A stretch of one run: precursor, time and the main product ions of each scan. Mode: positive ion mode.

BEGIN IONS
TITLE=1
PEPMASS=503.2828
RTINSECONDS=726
503.2859 100
457.2753 19
501.3641 13
501.3268 11
191.0348 8
290.8652 7
138.0983 6
203.1348 6
206.8726 6
365.1455 6
418.9700 6
184.8880 5
284.8185 5
279.1541 5
400.2369 5
458.2825 5
175.9580 5
411.2785 5
465.0138 5
107.9678 5
388.2376 5
461.0043 4
139.9201 4
330.9717 4
365.1255 4
402.7245 4
453.8596 4
133.0857 4
END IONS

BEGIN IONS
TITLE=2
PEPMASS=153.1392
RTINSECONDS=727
153.1411 100
111.0202 15
124.0821 9
137.1003 8
116.9688 7
END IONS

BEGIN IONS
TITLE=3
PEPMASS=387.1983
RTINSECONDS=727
387.1971 100
385.2590 40
385.2942 19
184.8862 13
190.9055 11
167.0989 8
216.9232 8
304.9940 7
339.3509 7
220.8720 6
342.7864 6
221.0428 6
330.0401 6
369.1174 6
346.8412 5
344.2512 5
221.0959 5
294.8821 5
175.0017 5
290.0676 4
329.1053 4
235.1627 4
317.0075 3
341.1996 3
END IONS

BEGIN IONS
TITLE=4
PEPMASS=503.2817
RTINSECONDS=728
503.2812 100
501.3293 16
206.8965 12
421.1744 10
486.2708 9
90.9768 8
172.9235 8
301.0249 8
164.9022 7
102.0766 7
457.2841 7
432.7602 6
320.8498 6
410.7457 6
180.8684 6
80.9493 5
184.8891 5
208.9107 5
253.1120 5
302.8147 5
465.0111 5
120.0019 5
415.7264 5
498.4626 5
140.0711 5
231.0515 5
332.0906 5
165.9232 4
END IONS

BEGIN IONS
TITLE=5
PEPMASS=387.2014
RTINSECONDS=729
387.2007 100
385.2554 39
80.9493 11
341.1927 10
385.2007 9
213.1082 6
222.2011 6
353.2807 6
117.9562 5
363.1318 5
156.9485 5
118.9704 5
96.9244 5
223.0831 5
284.8097 5
339.3274 5
339.3504 4
283.1605 4
285.1483 4
338.3105 4
242.8449 4
266.9802 4
289.0966 4
301.8093 4
384.3761 4
157.0466 3
190.9014 3
219.0532 3
END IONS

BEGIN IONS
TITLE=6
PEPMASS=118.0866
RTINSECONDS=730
118.0853 100
116.9707 23
117.9686 12
117.0620 4
END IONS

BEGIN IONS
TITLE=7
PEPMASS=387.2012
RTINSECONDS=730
387.2010 100
385.2587 57
216.9230 16
80.9464 13
218.9218 10
341.1920 9
198.0907 8
339.1982 8
222.9809 8
90.9800 7
343.6625 7
353.2835 7
161.0202 6
247.0869 6
170.1144 6
184.8971 6
323.8811 6
299.0656 5
341.1593 5
363.8608 5
212.8849 4
385.2135 4
183.9552 3
331.1913 3
342.2044 3
342.7692 3
END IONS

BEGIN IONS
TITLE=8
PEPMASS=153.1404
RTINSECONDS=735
153.1402 100
110.0718 16
124.0782 11
END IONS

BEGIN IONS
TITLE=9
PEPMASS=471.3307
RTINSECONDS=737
471.3279 100
80.9491 21
190.9001 14
138.9056 12
302.9402 6
306.7782 6
306.8161 5
366.3792 5
321.2350 5
400.8134 5
122.9378 5
347.0056 5
177.0511 4
185.0469 4
209.0924 4
379.3079 4
399.1793 4
304.9785 4
123.1205 4
184.8941 4
303.9469 4
430.8212 4
204.0038 4
222.9678 4
262.8598 4
306.8916 4
308.7997 4
432.9406 4
END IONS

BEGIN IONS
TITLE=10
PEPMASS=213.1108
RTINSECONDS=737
213.1134 100
130.0878 21
86.0961 10
148.1061 8
97.1035 7
210.1098 6
END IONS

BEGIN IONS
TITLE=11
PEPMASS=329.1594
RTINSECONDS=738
281.9001 100
235.8979 48
222.8689 46
263.8887 43
95.0169 28
240.8766 27
118.9598 25
327.2445 25
308.9018 24
135.9582 20
284.9105 20
104.9906 20
135.0070 20
184.0095 19
241.8728 19
264.8950 19
286.3074 19
307.1631 18
265.8920 17
288.8935 17
150.9992 17
153.1091 17
229.8953 16
247.8659 15
258.8604 15
305.9684 15
327.1755 15
231.8857 14
END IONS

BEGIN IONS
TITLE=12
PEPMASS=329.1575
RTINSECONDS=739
329.1597 100
80.9503 31
190.0551 13
240.8817 11
162.9078 10
281.8987 10
117.9590 8
190.9743 8
90.9754 8
258.8868 7
263.8900 7
304.9149 7
327.1549 7
286.9942 6
327.2462 6
273.0727 6
283.8980 6
288.9082 6
159.9676 6
210.1055 6
160.9095 5
152.9989 5
285.8132 4
312.9141 4
262.8801 3
313.8106 3
END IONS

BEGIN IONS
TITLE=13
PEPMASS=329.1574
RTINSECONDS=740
329.1576 100
281.9055 31
162.9047 21
90.9792 15
217.8864 12
283.1552 11
184.8925 11
149.0472 10
118.9718 9
229.0478 9
231.8884 9
303.9226 9
158.9643 8
190.9023 8
268.0752 8
164.0024 8
287.3065 8
291.1906 8
106.0389 7
160.9138 7
230.8669 7
250.0019 7
306.0028 7
142.8978 6
260.9413 6
290.0587 6
228.1395 6
263.8589 6
END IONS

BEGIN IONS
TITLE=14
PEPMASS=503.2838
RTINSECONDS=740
503.2829 100
501.3340 24
457.2647 8
402.9548 8
184.8814 8
208.9137 7
462.9765 7
475.3011 7
501.2149 7
162.9117 7
80.9480 7
304.8183 7
135.0020 6
257.2719 6
284.7984 6
320.9257 6
428.2839 6
501.2994 6
338.8895 6
419.7042 6
259.8887 5
460.9302 5
332.8425 5
82.9418 5
302.8015 5
458.0383 5
215.0216 5
500.4465 5
END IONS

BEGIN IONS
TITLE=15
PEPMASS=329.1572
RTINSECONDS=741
329.1613 100
80.9503 26
327.2503 17
281.9037 14
150.0670 14
90.9748 13
162.9084 13
289.2078 10
240.2614 10
293.0974 10
207.0720 9
209.1885 8
229.8923 8
327.1068 8
245.8785 8
237.9111 7
265.8982 7
283.1453 7
262.8780 7
310.2516 7
286.9143 6
266.2213 6
288.9396 6
190.8987 6
303.9145 6
304.1825 6
158.9554 5
263.8904 5
END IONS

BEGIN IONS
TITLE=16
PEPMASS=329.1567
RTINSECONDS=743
329.1534 100
281.9040 22
230.8939 21
258.8830 18
282.8223 13
282.2862 13
306.8734 13
234.8903 12
245.8771 11
262.8919 11
261.9053 10
80.9502 10
240.8615 10
282.2447 10
90.9757 9
151.0754 9
269.9235 9
283.8923 9
286.3092 9
118.9663 8
203.0548 8
224.8630 8
238.8806 8
242.2816 8
253.9034 8
263.9021 8
304.9124 8
205.0754 8
END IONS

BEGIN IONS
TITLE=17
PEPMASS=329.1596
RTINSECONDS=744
329.1591 100
90.9732 14
235.8994 11
263.8870 9
270.2769 9
327.3015 8
162.9063 7
293.3403 7
265.8909 6
268.2261 6
80.9502 6
158.9691 6
281.9041 6
288.9955 6
117.9580 6
174.9838 6
236.8972 5
230.8922 5
234.9021 5
311.1156 5
248.9018 5
280.8986 5
180.9159 5
213.8779 5
231.1026 5
253.9118 5
286.9930 5
82.9448 4
END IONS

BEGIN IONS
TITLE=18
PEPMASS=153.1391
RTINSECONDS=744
153.1404 100
133.9302 19
111.0910 12
110.0704 11
END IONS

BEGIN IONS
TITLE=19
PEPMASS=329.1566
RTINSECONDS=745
329.1573 100
264.9006 12
281.9010 11
263.9002 9
90.9739 8
280.9078 8
282.0139 8
138.9118 7
80.9483 7
223.0517 6
257.8897 6
163.9105 6
327.2488 6
115.9633 6
125.9889 6
192.8959 6
212.8765 6
327.3921 5
230.8866 5
291.2831 5
135.0025 5
283.1603 4
140.9041 4
247.8647 4
285.8129 4
107.9679 4
188.9562 4
207.1779 4
END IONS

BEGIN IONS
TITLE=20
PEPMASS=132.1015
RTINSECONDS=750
121.9660 100
86.0989 79
132.1039 76
97.0056 65
111.0212 27
92.9049 25
115.9556 23
80.9354 20
END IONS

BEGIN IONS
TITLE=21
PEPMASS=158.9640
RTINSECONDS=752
90.9765 100
END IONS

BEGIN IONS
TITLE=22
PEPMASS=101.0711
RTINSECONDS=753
101.0711 100
98.0094 9
END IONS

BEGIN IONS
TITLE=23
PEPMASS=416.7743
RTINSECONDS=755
80.9481 100
190.8965 26
90.9759 20
184.8870 17
250.0721 16
415.2231 15
361.0142 14
245.1672 13
334.9709 13
415.1722 13
149.0120 12
215.0645 11
297.1582 11
289.9766 10
401.0439 10
107.9668 10
231.0544 10
369.3456 10
370.9433 10
138.9063 8
210.8873 8
291.8737 8
358.9881 8
414.3459 8
216.9206 8
256.8179 8
371.8041 8
208.9165 7
END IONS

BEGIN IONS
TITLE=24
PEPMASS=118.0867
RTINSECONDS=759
118.0870 100
100.1122 7
END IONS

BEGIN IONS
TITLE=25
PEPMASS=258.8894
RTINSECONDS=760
90.9774 100
98.0763 15
190.8991 15
80.9485 13
255.9051 13
192.8718 11
215.0903 9
257.2607 8
END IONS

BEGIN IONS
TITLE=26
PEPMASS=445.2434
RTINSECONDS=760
445.2405 100
443.3327 28
80.9496 16
342.7823 12
443.2629 12
107.9642 10
387.1993 8
90.9766 7
329.1069 7
89.0601 6
427.1890 6
218.9228 6
378.9916 6
82.9447 6
163.0260 6
190.8948 5
252.8804 5
318.8646 5
443.1904 5
216.9145 5
263.0574 5
283.1637 5
318.9787 5
443.0541 5
185.9850 5
316.9824 5
206.9000 4
259.1250 4
END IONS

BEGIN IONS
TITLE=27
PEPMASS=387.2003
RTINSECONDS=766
387.1983 100
385.2592 89
341.2018 15
385.3237 11
80.9472 11
220.8432 11
304.9706 10
258.8163 9
183.0913 8
261.0161 8
241.0663 7
218.9250 7
219.0888 7
345.1379 7
250.0783 6
329.1581 6
341.1564 6
163.0030 5
284.1643 5
216.9158 5
190.0521 4
139.1791 4
324.8943 3
END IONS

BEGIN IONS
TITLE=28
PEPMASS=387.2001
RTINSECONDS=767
387.1957 100
385.2521 22
82.9420 6
80.9469 5
342.7869 5
236.1003 5
295.1821 4
261.0750 4
341.1912 3
323.0296 3
372.4229 3
213.1148 3
316.9180 3
317.2106 3
227.0693 3
342.1958 3
174.9938 3
229.1562 3
340.3548 3
184.8882 2
206.0365 2
220.8619 2
339.1761 2
385.1884 2
190.8986 2
341.1367 2
END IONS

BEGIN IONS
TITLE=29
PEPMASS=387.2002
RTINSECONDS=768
387.2001 100
385.2577 31
80.9482 16
216.9297 11
341.2003 8
364.6641 8
385.3202 7
135.0028 6
158.9791 6
218.9203 6
278.8203 6
182.8955 5
284.9762 5
351.1364 5
327.1753 4
90.9768 4
259.2503 4
202.8962 4
309.0914 4
205.1120 3
223.1004 3
216.9661 2
384.0365 2
END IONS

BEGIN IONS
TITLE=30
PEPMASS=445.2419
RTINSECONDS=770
445.2415 100
443.3333 13
80.9531 7
226.9556 7
138.0504 6
221.0128 6
216.9224 6
400.7232 6
443.2216 6
443.2587 6
437.9503 6
90.9793 5
342.7313 5
208.8960 5
374.9548 5
177.0149 5
121.0041 4
346.1216 4
162.9074 4
82.9443 4
132.9856 4
208.9935 4
275.0817 4
308.8949 4
386.9954 4
385.2435 4
427.2235 4
368.9886 4
END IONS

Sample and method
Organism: Mus musculus
Mass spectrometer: Bruker impact HD (Q-TOF)
Preparation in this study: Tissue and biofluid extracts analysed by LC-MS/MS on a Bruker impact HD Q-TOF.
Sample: material: serum; treatment: saline (vehicle control); time: embryonic day 17.5
Project: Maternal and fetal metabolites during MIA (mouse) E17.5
